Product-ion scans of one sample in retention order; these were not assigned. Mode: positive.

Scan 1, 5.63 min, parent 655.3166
strong (>30%): 655.320 599.257 543.194 369.185
medium (5-30%): 600.260 544.196 487.131 313.122 283.111 181.027
weak (<5%): 370.188 314.125 231.079 227.048 175.016

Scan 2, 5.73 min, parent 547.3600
strong (>30%): 538.871 538.182
medium (5-30%): 530.454 529.316 488.410 487.212 475.023

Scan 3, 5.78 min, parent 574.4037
strong (>30%): 557.344 556.306
medium (5-30%): 566.095 548.167 539.206 529.161 524.906 520.416 514.043
weak (<5%): 570.283 565.356 516.437 502.960 497.340 488.564 487.472 452.428 451.512 437.227 425.301 335.289 251.885

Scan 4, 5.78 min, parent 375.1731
strong (>30%): 375.174 319.111 263.048

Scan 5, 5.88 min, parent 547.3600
strong (>30%): 538.195 530.366 529.359
medium (5-30%): 538.974 487.301 475.043
weak (<5%): 515.540 511.278 489.303 488.328 475.859 471.026 459.347 431.170 403.317 375.293

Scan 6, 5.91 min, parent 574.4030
strong (>30%): 565.723 557.388 556.322 539.306 488.363 481.930 481.049
medium (5-30%): 542.265 538.369 521.236 516.297 515.311 514.191 511.450 507.538 502.463 497.342 487.411 452.441 420.341 386.445 273.713

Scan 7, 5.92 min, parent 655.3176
strong (>30%): 655.319 599.256 543.193 369.184
medium (5-30%): 487.130 313.121 283.110 181.027
weak (<5%): 231.079 227.048 175.016

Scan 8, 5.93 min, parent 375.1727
strong (>30%): 375.174 319.111 263.048
medium (5-30%): 320.114 264.052

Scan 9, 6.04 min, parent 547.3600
strong (>30%): 538.262 530.375 529.485 487.234 481.168
medium (5-30%): 541.229 538.891 533.148 528.815 511.338 502.942 489.507 488.440 475.094
weak (<5%): 504.425 493.570 449.479 433.106 397.244 295.833 177.202 133.115

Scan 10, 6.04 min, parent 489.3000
strong (>30%): 472.326 471.331 433.237 432.281
medium (5-30%): 377.146 376.164
weak (<5%): 431.262

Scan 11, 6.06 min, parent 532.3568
strong (>30%): 515.353 487.274
medium (5-30%): 431.174
weak (<5%): 514.227

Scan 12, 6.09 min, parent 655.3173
strong (>30%): 655.319 599.256 543.193 369.184
medium (5-30%): 487.130 313.121 283.110 181.027
weak (<5%): 331.132 227.048 175.016

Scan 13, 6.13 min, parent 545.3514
strong (>30%): 528.344 527.418 489.247 485.142 478.554
medium (5-30%): 536.491 533.440 509.403 502.679 499.358 497.696 488.216 487.232 486.326 483.696 469.480 451.453 413.243 403.228 341.253 325.352 211.151

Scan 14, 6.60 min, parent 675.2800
strong (>30%): 619.220 563.157
medium (5-30%): 675.283 618.226 562.162 507.094 389.148 333.085 200.990
weak (<5%): 561.159 506.100 388.154 387.150 332.090 331.087

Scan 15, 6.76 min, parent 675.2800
strong (>30%): 619.220 563.157
medium (5-30%): 675.283 618.225 562.162 507.094 389.148 333.085
weak (<5%): 561.160 506.099 388.154 332.090 331.088 200.990

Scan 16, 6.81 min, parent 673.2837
strong (>30%): 617.222 561.160
medium (5-30%): 673.285 505.097 387.151 331.088 198.993
weak (<5%): 618.228 562.163

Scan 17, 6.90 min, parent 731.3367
strong (>30%): 713.472 673.218
medium (5-30%): 714.477 699.420 675.145 671.484 670.822 521.378
weak (<5%): 712.344 709.704 692.971 687.767 654.667 646.209 643.242 624.494 601.278 531.271 522.425 397.232 255.126 243.175

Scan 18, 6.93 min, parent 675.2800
strong (>30%): 675.283 619.219 563.157
medium (5-30%): 618.225 562.162 507.093 389.147 133.086
weak (<5%): 561.158 388.153 333.084 177.113

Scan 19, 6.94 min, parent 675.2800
strong (>30%): 619.263
medium (5-30%): 618.493 568.905 563.189
weak (<5%): 619.867

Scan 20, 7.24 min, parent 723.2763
strong (>30%): 667.175
medium (5-30%): 437.115 423.057 367.033
weak (<5%): 705.445 611.122 310.945

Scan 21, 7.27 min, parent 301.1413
strong (>30%): 283.155
medium (5-30%): 284.131 273.278 269.170 265.216 259.233 257.096 255.187 245.123 243.195 241.192 240.274 231.229 227.272 215.234 213.171 163.190
weak (<5%): 217.180 203.174 191.215 189.231 165.198

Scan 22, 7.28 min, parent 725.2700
strong (>30%): 669.199
medium (5-30%): 668.238 439.120 425.095 369.022
weak (<5%): 707.483 667.170 613.154 438.153 437.153 368.058 367.046 312.937

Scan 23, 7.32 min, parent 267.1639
strong (>30%): 249.182 209.050 169.143
medium (5-30%): 239.267 235.126 231.247 225.236 221.138 211.156 207.158 203.127 197.170 193.226 185.105 183.191 177.161 137.170 123.148 121.145
weak (<5%): 250.262 147.091 125.164

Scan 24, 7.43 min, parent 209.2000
strong (>30%): 191.184 182.235 166.993 149.122 139.135
medium (5-30%): 192.181 181.098 151.164
weak (<5%): 189.899 165.142 135.170 133.167 123.129 113.087

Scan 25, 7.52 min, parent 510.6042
strong (>30%): 210.129 193.102 192.096 191.090 164.124 163.117
medium (5-30%): 162.111 133.085
weak (<5%): 211.134 209.123 150.086 134.091

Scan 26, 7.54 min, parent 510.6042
strong (>30%): 492.573 210.097 192.089
medium (5-30%): 493.428 211.087 209.193 193.076 191.073 163.090
weak (<5%): 490.738 462.815 164.186 162.125 150.101

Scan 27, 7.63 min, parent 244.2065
strong (>30%): 244.203 226.159
medium (5-30%): 227.120
weak (<5%): 216.088 211.252 209.206 208.237 201.019 200.170 198.193 188.119 186.043 185.023 184.233 176.201 169.109 155.964 149.010 124.137 123.101 109.111 90.014

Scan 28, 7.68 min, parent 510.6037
strong (>30%): 210.129 193.102 192.096 191.090 164.124 163.117
medium (5-30%): 255.233 162.111 133.085
weak (<5%): 211.134 209.123 192.117 191.112 150.086 134.091

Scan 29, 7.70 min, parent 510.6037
strong (>30%): 492.676 210.102 192.108
medium (5-30%): 493.449 463.658 211.100 209.174 193.090 191.091 163.124
weak (<5%): 462.784 255.246 164.135 162.087 150.172

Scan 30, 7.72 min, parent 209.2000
strong (>30%): 191.108 182.191 149.156
medium (5-30%): 192.221 167.090 163.169 153.153 139.095 135.113
weak (<5%): 190.078 181.176 177.168 173.141 167.922 133.157 124.147 121.079 113.144

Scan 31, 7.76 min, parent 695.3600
strong (>30%): 687.532 686.545 637.290
medium (5-30%): 688.288 677.318 660.317 659.424 658.641 657.430 656.606 652.607 638.363
weak (<5%): 679.315 678.324 667.300 663.465 653.593 639.365 635.439 415.336

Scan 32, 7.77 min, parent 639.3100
strong (>30%): 583.251 527.188
medium (5-30%): 639.315 582.249 526.186 395.093 394.091
weak (<5%): 581.247 525.180 471.125 393.088 339.030 338.029 337.026

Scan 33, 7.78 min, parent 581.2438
strong (>30%): 581.246 525.183 393.089 337.026
medium (5-30%): 526.186 469.120 394.092 239.048 147.118
weak (<5%): 470.123 338.029 295.111

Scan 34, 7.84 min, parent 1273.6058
strong (>30%): 581.244
medium (5-30%): 1147.075 1123.195 903.700 900.319 792.804 637.310 525.181 469.112 373.326 337.026 219.076
weak (<5%): 1015.008 953.462 899.357 880.726 853.714 825.133 516.418 498.932 393.744 345.705

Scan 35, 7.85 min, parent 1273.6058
strong (>30%): 637.283 581.230
medium (5-30%): 525.171

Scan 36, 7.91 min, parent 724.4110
strong (>30%): 707.540 706.483 638.302
medium (5-30%): 702.036 697.555 694.326 692.438 690.478 688.805 684.417 680.664 664.433 662.032 639.133 637.308 636.282 620.718 530.114 423.209 405.192 385.197 311.320

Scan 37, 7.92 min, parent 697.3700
strong (>30%): 659.290
medium (5-30%): 582.950 525.172 469.085 461.171 357.708 334.064 331.311 201.144 106.136 104.972

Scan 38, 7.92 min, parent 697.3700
strong (>30%): 659.363 637.291
medium (5-30%): 688.484 660.357 638.334
weak (<5%): 679.089 625.993 573.471

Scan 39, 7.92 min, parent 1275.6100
strong (>30%): 639.255 638.270 637.299 582.214
medium (5-30%): 583.235 581.196 526.103 525.126
weak (<5%): 527.128

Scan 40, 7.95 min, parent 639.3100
strong (>30%): 583.251 527.188
medium (5-30%): 639.315 582.248 526.185 471.124 395.093 394.091 393.088 338.028 337.025
weak (<5%): 525.184 470.121 339.030

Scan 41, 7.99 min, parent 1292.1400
strong (>30%): 974.515
medium (5-30%): 1259.731 1161.409 720.296 677.688
weak (<5%): 1234.584 1227.791 655.450

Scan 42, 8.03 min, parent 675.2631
strong (>30%): 675.268 563.156 133.086
medium (5-30%): 619.217 525.159 415.915 389.143 379.955 333.086 296.759 184.074 177.115 134.090
weak (<5%): 393.078 390.434

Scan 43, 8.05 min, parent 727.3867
strong (>30%): 670.337 669.334 613.271 369.184
medium (5-30%): 727.387 614.275 558.211 557.208 370.187 313.121
weak (<5%): 671.343 615.280 283.111 181.027

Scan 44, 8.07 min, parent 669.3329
strong (>30%): 669.335 613.271 557.208 369.184
medium (5-30%): 313.121 283.110 245.095 181.027
weak (<5%): 501.146 383.200 353.189 339.174 227.048 189.032

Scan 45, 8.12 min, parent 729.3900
strong (>30%): 671.340 670.338 614.275
medium (5-30%): 669.333 615.280 613.272 558.213 370.188 369.183
weak (<5%): 718.372 482.815 452.704 451.318 375.036 329.279 204.234 189.772 182.849 124.046

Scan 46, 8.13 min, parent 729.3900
strong (>30%): 670.325
medium (5-30%): 671.296 669.375

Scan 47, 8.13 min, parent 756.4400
strong (>30%): 669.334 613.272
medium (5-30%): 756.436 369.185 177.112 133.086
weak (<5%): 675.955 557.211 514.133 367.200 284.286 178.114 162.099 134.089 117.091

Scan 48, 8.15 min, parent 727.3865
strong (>30%): 669.335 613.270 369.184
medium (5-30%): 557.208
weak (<5%): 619.677 469.086 280.764 212.953 180.795 140.820 111.080

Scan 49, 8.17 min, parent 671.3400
strong (>30%): 615.268 614.437
medium (5-30%): 613.668 558.254 370.210
weak (<5%): 559.224 369.235

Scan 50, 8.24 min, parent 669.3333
strong (>30%): 669.334 613.271 557.208 369.184
medium (5-30%): 313.121 283.110 245.095 181.027
weak (<5%): 501.146 383.200 353.189 339.172 227.048 189.032

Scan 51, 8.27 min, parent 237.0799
strong (>30%): 219.153
medium (5-30%): 209.145 191.209 179.197 177.151 137.096 135.069 109.084 105.133 104.131
weak (<5%): 220.013 201.198 195.169 193.099 175.055 172.197 159.185 149.171 127.060 125.072 123.140

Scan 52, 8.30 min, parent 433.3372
strong (>30%): 223.139 206.112 205.106 163.117
medium (5-30%): 373.317 372.311 204.100 191.112 162.111 133.109
weak (<5%): 415.330 414.322 192.097 190.106 173.079 164.101 163.095 136.106 134.091 133.085

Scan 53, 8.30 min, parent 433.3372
strong (>30%): 401.315 223.145
medium (5-30%): 415.397 414.399 400.333 373.345 372.325 206.114 205.145
weak (<5%): 163.180 133.114

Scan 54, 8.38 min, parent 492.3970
strong (>30%): 483.720 475.277 474.432 473.350 457.322 447.397 433.097
medium (5-30%): 482.820 456.319 455.349 448.535 446.316 435.138 434.209 432.268 415.275 407.066 392.874 390.331 377.189 362.388 211.181

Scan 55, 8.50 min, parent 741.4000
strong (>30%): 683.349 627.287
medium (5-30%): 369.183
weak (<5%): 655.317 599.254 571.222

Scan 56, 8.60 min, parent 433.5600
strong (>30%): 133.084
medium (5-30%): 133.109
weak (<5%): 114.067

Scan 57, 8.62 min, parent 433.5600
strong (>30%): 415.510 133.115
weak (<5%): 416.279 114.089

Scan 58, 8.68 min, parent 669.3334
strong (>30%): 669.334 613.271 557.208 369.184 313.121
medium (5-30%): 283.110 245.095 181.027
weak (<5%): 614.281 501.146 383.200 353.189 339.173 227.048 189.032

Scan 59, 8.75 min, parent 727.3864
strong (>30%): 669.445
medium (5-30%): 710.567 709.599 708.569 691.390 689.242 671.399 668.768 667.393 653.330 651.529 647.571 642.332 639.940 637.625 624.254 614.762 597.356 555.216 537.448 526.092 427.317

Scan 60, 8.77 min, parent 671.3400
strong (>30%): 615.277 614.275 558.212 370.187 369.184
medium (5-30%): 671.341 613.270 559.215 557.209 371.190 315.127 314.125 313.121 284.114 283.110 245.095 181.027
weak (<5%): 502.150 246.098 227.048 189.032 182.030

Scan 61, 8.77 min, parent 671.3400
strong (>30%): 614.412
medium (5-30%): 615.230 613.752 558.279 370.186
weak (<5%): 369.204

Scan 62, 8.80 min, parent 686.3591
strong (>30%): 669.416 668.547
medium (5-30%): 667.802 651.393 650.580 642.718 641.629 630.468 628.350 627.224 626.432 625.259 601.047 477.425 459.426 419.274 358.129
weak (<5%): 672.034 648.248 607.631 588.219 431.134

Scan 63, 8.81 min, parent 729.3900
strong (>30%): 671.359 670.390 669.349
medium (5-30%): 711.511
weak (<5%): 712.528 685.561 672.171 635.327 614.397 613.135 501.142 267.146

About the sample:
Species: Homo sapiens
Mass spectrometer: LTQ Velos ETD
This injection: clinical group: reference population, no known metabolic disease; method: LC-MS/MS lipidomics, positive mode; material: cerebrospinal fluid
Project: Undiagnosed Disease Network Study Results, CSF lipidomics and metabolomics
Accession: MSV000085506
